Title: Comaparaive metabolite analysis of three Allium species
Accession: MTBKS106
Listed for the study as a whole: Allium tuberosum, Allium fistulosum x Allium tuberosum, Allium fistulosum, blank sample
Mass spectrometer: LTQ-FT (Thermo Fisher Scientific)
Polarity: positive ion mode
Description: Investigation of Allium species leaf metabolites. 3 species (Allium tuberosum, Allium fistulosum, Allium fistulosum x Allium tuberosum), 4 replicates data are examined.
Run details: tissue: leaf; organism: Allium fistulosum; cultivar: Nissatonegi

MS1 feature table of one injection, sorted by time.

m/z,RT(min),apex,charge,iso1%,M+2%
540.947,21.01,2.8e4,-,-,-
987.149,21.04,9.7e4,1,51,-
933.134,21.04,2.2e4,-,-,-
810.950,21.04,1.7e4,-,-,-
960.190,21.07,6.8e4,2,79,-
195.088,21.07,2.9e4,-,-,-
1152.187,21.07,2.0e4,-,-,-
249.206,21.10,4.3e4,-,-,-
224.186,21.10,1.5e4,-,-,-
514.598,21.10,1.5e4,-,-,-
475.217,21.13,3.6e4,-,-,-
492.244,21.16,3.3e4,-,-,-
224.012,21.19,9.1e4,-,-,-
611.287,21.19,4.5e4,-,-,-
558.585,21.19,2.5e4,-,-,-
190.071,21.19,1.4e4,-,-,-
610.294,21.22,2.7e4,-,-,-
142.098,21.25,1.5e4,-,-,-
609.310,21.25,1.3e4,-,-,-
224.012,21.28,9.2e4,-,-,-
470.084,21.28,5.8e4,-,-,-
142.097,21.28,4.7e4,-,-,-
376.046,21.28,1.7e4,-,-,-
380.026,21.28,1.3e4,-,-,-
529.596,21.31,6.1e4,2,57,-
975.195,21.31,5.9e4,-,-,-
1017.160,21.31,5.1e4,1,50,-
608.126,21.31,3.3e4,-,-,-
348.122,21.31,3.0e4,-,-,-
391.284,21.31,2.3e4,-,-,-
960.692,21.31,2.2e4,-,-,-
990.202,21.31,2.0e4,-,-,-
239.212,21.31,1.6e4,-,-,-
283.031,21.34,3.6e4,-,-,-
470.126,21.34,3.1e4,-,-,-
1402.331,21.34,3.0e4,-,-,-
950.257,21.34,2.7e4,-,-,-
560.106,21.34,1.4e4,-,-,-
224.012,21.37,8.4e4,-,-,-
810.399,21.37,6.0e4,-,-,-
988.153,21.37,4.3e4,-,-,-
934.259,21.37,2.1e4,-,-,-
377.041,21.40,3.5e4,-,-,-
378.029,21.40,1.4e4,-,-,-
538.228,21.43,7.0e4,-,-,-
266.232,21.43,4.5e4,-,-,-
812.419,21.43,2.4e4,-,-,-
198.185,21.43,2.0e4,-,-,-
611.168,21.46,1.6e4,-,-,-
810.433,21.49,4.0e4,1,48,-
1103.701,21.49,2.0e4,-,-,-
142.097,21.53,4.6e4,-,-,-
980.265,21.53,2.5e4,-,-,-
463.131,21.53,1.8e4,-,-,-
333.191,21.53,1.7e4,-,-,-
224.012,21.56,1.0e5,-,-,-
239.212,21.56,1.3e4,-,-,-
473.201,21.59,6.2e4,-,-,-
568.147,21.59,2.3e4,-,-,-
558.919,21.59,1.8e4,-,-,-
603.205,21.63,4.5e4,-,-,-
490.228,21.63,3.0e4,-,-,-
562.118,21.63,2.3e4,-,-,-
376.032,21.63,2.0e4,-,-,-
224.012,21.66,9.6e4,-,-,-
241.074,21.66,4.8e4,-,-,-
561.126,21.69,2.1e4,-,-,-
558.585,21.69,1.9e4,-,-,-
718.143,21.72,5.6e4,-,-,-
676.096,21.72,3.0e4,-,-,-
1120.728,21.72,1.4e4,-,-,-
428.042,21.72,1.3e4,-,-,-
518.111,21.75,3.3e4,-,-,-
308.000,21.75,1.5e4,-,-,-
810.344,21.75,1.3e4,2,90,-
609.260,21.78,4.0e4,-,-,-
810.934,21.78,3.6e4,-,-,-
309.191,21.78,2.2e4,-,-,-
558.585,21.78,2.0e4,-,-,-
142.097,21.81,3.8e4,-,-,-
811.378,21.81,1.8e4,-,-,-
457.206,21.84,3.4e4,-,-,-
492.243,21.84,3.3e4,-,-,-
475.217,21.84,2.5e4,-,-,-
611.189,21.87,3.3e4,-,-,-
412.218,21.87,1.7e4,-,-,-
221.066,21.89,9.4e4,-,-,-
395.191,21.89,6.3e4,-,-,-
362.018,21.89,2.8e4,-,-,-
829.339,21.89,2.5e4,-,-,-
203.056,21.89,2.0e4,-,-,-
629.194,21.89,1.6e4,-,-,-
337.041,21.95,5.0e4,-,-,-
377.041,21.95,4.5e4,-,-,-
354.067,21.95,4.2e4,-,-,-
1081.302,21.95,2.6e4,-,-,-
435.259,21.95,2.1e4,-,-,-
502.080,21.98,4.4e4,-,-,-
812.419,21.98,1.9e4,-,-,-
556.001,21.98,1.6e4,-,-,-
